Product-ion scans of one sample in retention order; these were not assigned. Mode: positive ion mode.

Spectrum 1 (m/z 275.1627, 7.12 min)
(102.9715,101) (130.9953,97) (137.0912,75) (139.0022,115) (139.0772,86) (150.9397,61) (154.9401,79) (154.9951,83) (165.9556,115) (188.0156,158) (198.8923,86) (209.0850,79) (213.9234,93) (216.0608,97) (237.1104,72) (245.0240,72) (247.9087,108) (252.9958,68) (253.0454,111) (254.1279,111) (254.9357,83) (259.9704,140) (266.1424,65) (266.8383,79) (268.9725,72) (270.3148,104) (273.1668,126) (275.1640,999)

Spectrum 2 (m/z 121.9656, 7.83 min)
(80.9391,72) (108.9403,63) (110.9319,39) (112.0177,98) (121.9674,999)

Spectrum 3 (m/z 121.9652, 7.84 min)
(81.0720,80) (121.9626,999)

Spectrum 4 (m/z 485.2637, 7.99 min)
(95.0818,91) (97.0938,63) (140.9968,119) (148.9983,251) (152.0207,101) (158.8976,105) (174.9260,59) (190.8517,87) (250.1404,70) (264.9074,56) (281.2100,45) (336.1208,161) (337.2755,276) (337.3049,84) (442.8101,77) (485.2687,999)

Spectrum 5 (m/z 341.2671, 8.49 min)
(94.0736,41) (180.9771,54) (227.0749,73) (241.1167,54) (257.8787,49) (274.8610,35) (276.8268,54) (318.8832,109) (324.8566,54) (341.2688,999)

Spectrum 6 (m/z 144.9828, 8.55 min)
(103.9568,27) (121.9666,999) (123.9644,122) (131.9622,335) (132.9677,11) (133.9626,50) (144.9827,620)

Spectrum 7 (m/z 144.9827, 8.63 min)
(121.9665,999) (122.9678,33) (123.9636,63) (131.9623,350) (132.9408,11) (132.9624,19) (133.9613,58) (144.9828,539)

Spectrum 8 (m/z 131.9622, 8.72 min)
(103.9503,79) (105.9480,60) (116.9948,67) (121.9667,999) (131.9585,90)

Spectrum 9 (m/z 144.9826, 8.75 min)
(105.9611,13) (121.9665,999) (123.9643,94) (131.9618,358) (132.9562,15) (133.9586,20) (144.9829,545)

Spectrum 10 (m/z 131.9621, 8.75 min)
(103.9539,102) (107.9393,47) (121.9654,999) (123.9623,205) (130.0368,115) (131.9647,273)

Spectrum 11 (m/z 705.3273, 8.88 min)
(234.0886,48) (236.1353,65) (369.0585,46) (372.1330,48) (390.1856,59) (422.1252,59) (447.2151,84) (459.1831,63) (459.2213,67) (473.1410,48) (475.2164,219) (476.1975,72) (476.2407,91) (477.1321,59) (494.2260,63) (503.2545,48) (522.2782,57) (535.2336,116) (536.2343,70) (549.2580,89) (607.2475,91) (608.2631,999) (609.1838,63) (609.2839,200) (624.9317,93) (635.2946,78) (703.3860,51) (705.3322,53)

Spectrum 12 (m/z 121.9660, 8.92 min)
(121.0176,70) (121.9655,999)

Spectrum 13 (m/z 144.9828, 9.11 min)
(103.9544,30) (121.9666,999) (122.9637,15) (123.9647,179) (131.9616,313) (133.9611,71) (144.9831,522)

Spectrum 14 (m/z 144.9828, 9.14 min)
(121.9666,999) (122.9706,27) (123.9640,101) (131.9620,351) (132.9635,28) (133.9584,28) (144.9829,605)

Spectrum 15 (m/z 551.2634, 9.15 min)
(293.1205,12) (374.0623,13) (375.1705,22) (387.1563,11) (392.1975,20) (407.1854,15) (407.2142,18) (420.2274,12) (421.2169,11) (421.2346,13) (431.1910,22) (435.2270,13) (437.2630,13) (449.2386,11) (460.2230,19) (461.2052,12) (461.2370,21) (463.2148,23) (479.2483,13) (494.2472,12) (494.2800,11) (521.0662,12) (521.2561,18) (522.2693,22) (523.2827,13) (533.2601,54) (549.2524,128) (551.2654,999)

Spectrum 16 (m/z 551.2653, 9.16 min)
(220.1075,11) (251.1545,15) (371.1276,11) (392.1951,13) (393.2107,20) (406.1906,22) (407.2217,27) (408.2128,10) (421.2059,25) (421.2399,32) (433.2046,16) (435.2220,19) (445.2029,18) (449.1917,15) (449.2374,23) (460.2298,13) (461.2297,10) (462.2304,11) (463.2133,41) (464.2218,13) (477.2604,19) (479.2509,10) (521.2551,14) (533.2574,48) (534.2739,25) (536.2425,16) (549.2512,178) (551.2671,999)

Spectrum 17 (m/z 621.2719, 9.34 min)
(403.1951,20) (404.1884,22) (405.1676,26) (419.2299,27) (420.2168,23) (431.2010,23) (432.1917,19) (433.1999,39) (445.2023,29) (446.2122,26) (447.2167,35) (448.2238,24) (461.1958,22) (474.2045,31) (475.2158,65) (487.2133,19) (491.2106,19) (493.2517,19) (503.2480,31) (519.2431,75) (520.2462,21) (521.2480,25) (522.2607,26) (547.2333,119) (548.2386,60) (549.2460,21) (593.2886,40) (621.2708,999)

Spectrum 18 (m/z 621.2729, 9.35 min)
(97.1013,97) (153.0822,141) (161.1326,141) (161.9706,84) (221.0880,80) (222.9585,80) (228.9091,80) (245.9386,124) (247.1212,131) (255.9620,80) (274.9425,87) (374.1978,84) (390.1708,124) (403.1375,80) (416.1736,101) (417.1463,80) (418.2215,84) (433.2062,84) (444.2111,97) (446.2097,131) (447.2239,97) (461.1919,158) (501.2309,111) (519.2558,201) (521.2451,137) (547.2197,134) (547.2518,151) (621.2714,999)

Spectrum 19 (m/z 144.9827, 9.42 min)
(103.9560,19) (121.9663,999) (122.9680,25) (123.9641,137) (131.9623,365) (133.9603,36) (144.9830,548)

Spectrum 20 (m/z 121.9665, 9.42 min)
(95.9082,16) (104.9542,28) (109.5137,37) (118.5320,57) (121.9659,999)

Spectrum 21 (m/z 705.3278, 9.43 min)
(162.8690,49) (211.1184,49) (259.0676,49) (263.0759,51) (279.0800,61) (287.1051,51) (447.1973,63) (449.2390,58) (475.1675,56) (475.2125,211) (476.2123,145) (477.2239,129) (503.2042,56) (504.2213,47) (519.1961,52) (521.2175,59) (521.2507,56) (535.2340,306) (537.2533,52) (548.2333,49) (548.2605,59) (565.2243,47) (593.1703,59) (607.2330,49) (608.2658,999) (608.3885,47) (609.2690,391) (610.2690,112)

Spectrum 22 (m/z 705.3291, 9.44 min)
(199.1501,120) (238.1441,133) (243.1179,107) (303.1913,129) (311.1393,150) (320.1523,120) (334.1929,107) (417.1471,107) (434.2537,150) (447.2133,146) (449.1889,107) (461.1977,150) (465.2233,111) (475.2118,107) (476.2159,163) (503.2083,176) (520.6534,129) (521.2606,150) (521.4148,154) (533.2302,129) (535.2235,146) (536.2178,184) (536.2413,227) (549.2528,244) (565.2413,111) (608.2638,999) (609.2653,476) (610.2706,270)

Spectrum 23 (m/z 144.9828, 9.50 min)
(121.9665,999) (122.9720,19) (123.9644,69) (131.9615,226) (132.9602,13) (133.9588,27) (144.9829,550)

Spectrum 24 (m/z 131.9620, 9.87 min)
(80.9228,32) (82.9274,14) (103.9562,24) (121.9665,999) (122.0165,20) (123.9650,34) (131.9609,151)

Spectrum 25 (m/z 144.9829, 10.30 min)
(121.9664,999) (122.9702,30) (123.9641,109) (131.9624,294) (133.9605,35) (144.9828,555)

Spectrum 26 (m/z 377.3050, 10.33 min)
(96.0915,96) (119.0864,144) (123.0815,231) (124.0785,54) (125.0826,60) (137.1252,117) (151.1165,87) (179.1476,300) (180.1683,66) (189.1365,51) (197.0050,48) (199.0122,51) (275.2132,69) (280.1961,42) (293.2181,42) (297.1661,63) (321.1888,99) (327.0937,60) (331.2684,93) (332.2678,63) (377.3097,999)

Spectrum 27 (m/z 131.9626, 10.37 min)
(89.9297,29) (116.9721,22) (117.9405,34) (121.9669,999) (122.0052,23) (122.9698,21) (123.9642,80) (131.9633,211)

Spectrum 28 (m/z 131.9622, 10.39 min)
(120.9559,38) (121.9663,999) (122.9638,32) (123.9639,39) (131.9637,123)

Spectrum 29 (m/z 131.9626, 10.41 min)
(88.0153,32) (103.9572,49) (117.9390,22) (121.9661,999) (122.0260,32) (122.9637,31) (123.9676,77) (131.9630,427)

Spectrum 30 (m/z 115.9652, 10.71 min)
(83.0042,360) (91.9999,999) (92.9485,176) (93.0013,192) (94.9975,224) (115.9615,88)

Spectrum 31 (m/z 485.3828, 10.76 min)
(315.2005,83) (329.1092,49) (333.0009,34) (382.6798,42) (425.3435,45) (428.0802,34) (448.8370,47) (452.3105,25) (485.3791,999)

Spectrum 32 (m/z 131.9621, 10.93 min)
(105.9462,35) (121.9666,999) (122.9700,25) (123.9660,127) (124.0334,15) (131.9621,437)

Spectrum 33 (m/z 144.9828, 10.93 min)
(121.9664,999) (122.9693,33) (123.9654,128) (131.9624,309) (133.9606,28) (144.9829,546)

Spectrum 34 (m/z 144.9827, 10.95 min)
(121.9662,999) (122.9696,29) (123.9643,88) (131.9617,307) (133.9594,46) (144.9827,539)

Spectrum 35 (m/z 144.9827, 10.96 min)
(103.9548,15) (121.9666,999) (122.9694,22) (123.9645,97) (131.9618,354) (132.9605,18) (133.9603,42) (144.9828,521)

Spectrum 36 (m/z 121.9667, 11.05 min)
(80.9538,42) (91.9676,39) (98.9509,24) (103.9447,24) (103.9705,30) (110.9429,17) (121.9655,999)

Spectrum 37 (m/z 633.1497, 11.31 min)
(121.0618,52) (207.0274,39) (223.0654,25) (225.0633,57) (269.0334,20) (299.0513,20) (307.1790,29) (311.8922,23) (334.2555,66) (355.0703,64) (358.7737,36) (369.1582,26) (375.0837,31) (385.9096,23) (389.3109,47) (465.7428,29) (484.7601,20) (513.3643,22) (520.3971,28) (593.9923,25) (595.6394,52) (606.1888,29) (614.9320,26) (630.5739,28) (631.1961,36) (631.4854,26) (631.5231,26) (633.1533,999)

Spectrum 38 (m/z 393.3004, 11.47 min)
(116.9623,99) (165.9764,71) (173.1319,95) (267.1181,48) (299.8893,59) (333.2117,95) (352.0801,52) (373.8063,79) (393.3037,999)

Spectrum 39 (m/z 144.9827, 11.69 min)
(121.9665,999) (122.9695,13) (123.9645,115) (131.9622,339) (132.9640,11) (133.9611,39) (144.9827,534)

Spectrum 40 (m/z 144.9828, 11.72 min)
(103.9542,15) (121.9666,999) (122.9675,13) (123.9652,108) (131.9622,357) (133.9601,51) (144.9828,599)

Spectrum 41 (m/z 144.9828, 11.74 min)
(103.9557,13) (121.9668,999) (122.9701,19) (123.9647,117) (131.9625,297) (133.9609,45) (144.9829,610)

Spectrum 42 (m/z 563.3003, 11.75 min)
(210.1234,27) (390.1681,27) (391.1929,28) (405.2155,47) (406.1822,40) (406.2170,44) (419.1822,35) (419.2305,60) (424.2105,27) (429.8652,21) (430.8485,21) (433.1974,30) (433.2303,73) (433.2612,42) (434.2463,49) (435.2649,68) (446.2075,22) (447.2209,114) (448.2204,24) (461.2340,45) (489.2371,24) (505.2083,23) (507.2735,50) (535.2801,41) (535.3164,32) (536.3180,45) (537.2969,24) (563.3028,999)

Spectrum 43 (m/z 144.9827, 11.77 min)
(121.9665,999) (122.9690,13) (123.9641,140) (131.9622,322) (133.9605,34) (144.9827,533)

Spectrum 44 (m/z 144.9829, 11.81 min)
(121.9666,999) (122.9691,27) (123.9645,135) (131.9625,322) (133.9605,50) (144.9830,550)

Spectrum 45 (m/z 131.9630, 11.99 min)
(97.0086,26) (101.0138,24) (103.9613,26) (121.9675,999) (123.9662,145) (124.0372,12) (131.9637,280)

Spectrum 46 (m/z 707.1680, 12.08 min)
(183.0345,21) (209.0303,25) (222.9531,21) (247.1068,28) (251.1351,31) (265.0259,28) (274.9564,21) (281.0450,35) (287.0058,20) (293.2190,25) (297.0875,31) (299.0644,36) (300.0696,29) (337.1076,20) (356.0781,21) (357.0750,23) (359.0349,23) (371.0876,22) (373.0600,25) (375.0766,23) (394.2124,24) (430.0879,30) (432.9206,30) (446.1227,23) (539.8492,22) (560.5453,31) (705.1416,22) (707.1675,999)

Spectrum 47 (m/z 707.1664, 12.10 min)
(184.9100,144) (195.9796,103) (207.0356,198) (210.0276,171) (211.0066,96) (299.0623,212) (340.0935,96) (357.0830,116) (371.0471,116) (371.1061,260) (373.0912,75) (395.2389,246) (415.1958,110) (417.1690,185) (428.9938,130) (432.0810,123) (433.0782,123) (446.1339,164) (447.1263,192) (449.1663,137) (462.0622,110) (478.7687,75) (563.2486,82) (607.6552,116) (653.4104,157) (680.9844,82) (704.5861,96) (707.1685,999)

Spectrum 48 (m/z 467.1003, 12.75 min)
(80.9479,39) (96.9158,45) (100.1118,37) (138.1035,34) (151.0064,31) (161.0227,34) (169.0534,45) (210.8909,34) (216.0992,47) (235.1167,28) (268.0305,37) (284.1193,42) (292.9890,33) (296.9490,44) (337.1510,39) (337.2228,83) (338.1865,41) (364.9312,28) (366.1013,28) (397.1731,28) (407.8845,34) (409.1270,28) (426.0480,37) (447.1292,36) (448.1299,31) (464.1758,33) (465.2020,30) (467.1006,999)

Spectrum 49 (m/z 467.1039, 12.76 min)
(138.1024,16) (140.9583,20) (168.0415,22) (173.9968,18) (202.9210,28) (206.0412,22) (216.0046,30) (234.8905,11) (274.0268,17) (299.0570,14) (329.1717,26) (330.9389,11) (334.1422,17) (341.1541,13) (343.1917,19) (346.0270,26) (347.0518,15) (361.0156,13) (376.0602,14) (406.9220,22) (408.0493,13) (411.2199,18) (420.8246,17) (421.9768,13) (425.8444,22) (432.0812,17) (447.1673,23) (467.1019,999)

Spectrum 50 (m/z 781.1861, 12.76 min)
(149.0519,72) (167.0359,61) (169.0514,46) (219.0852,63) (266.9986,52) (286.0109,65) (298.0808,69) (299.0575,143) (325.9829,56) (355.0787,95) (356.0830,65) (357.2116,54) (371.1109,87) (372.1046,54) (373.1071,65) (388.7550,52) (430.9092,61) (446.1094,65) (466.2294,59) (504.1115,48) (529.8043,48) (545.3679,54) (651.4438,59) (653.4777,219) (654.4774,134) (655.4818,59) (779.4849,154) (781.1838,999)

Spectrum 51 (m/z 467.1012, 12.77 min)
(184.8876,27) (229.0994,16) (237.9823,18) (268.9563,14) (274.8331,18) (286.8357,21) (287.1210,24) (294.0718,14) (297.1215,19) (299.0400,17) (339.0939,17) (342.7747,15) (361.0220,25) (367.2741,29) (380.9542,28) (402.9851,19) (405.2579,17) (405.8143,14) (405.9260,25) (407.0089,15) (407.2491,18) (441.3031,29) (447.0706,23) (447.1245,19) (465.2078,20) (465.3626,18) (465.5001,16) (467.1033,999)

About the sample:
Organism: Citrus sinensis
Instrument: maXis 4G
Study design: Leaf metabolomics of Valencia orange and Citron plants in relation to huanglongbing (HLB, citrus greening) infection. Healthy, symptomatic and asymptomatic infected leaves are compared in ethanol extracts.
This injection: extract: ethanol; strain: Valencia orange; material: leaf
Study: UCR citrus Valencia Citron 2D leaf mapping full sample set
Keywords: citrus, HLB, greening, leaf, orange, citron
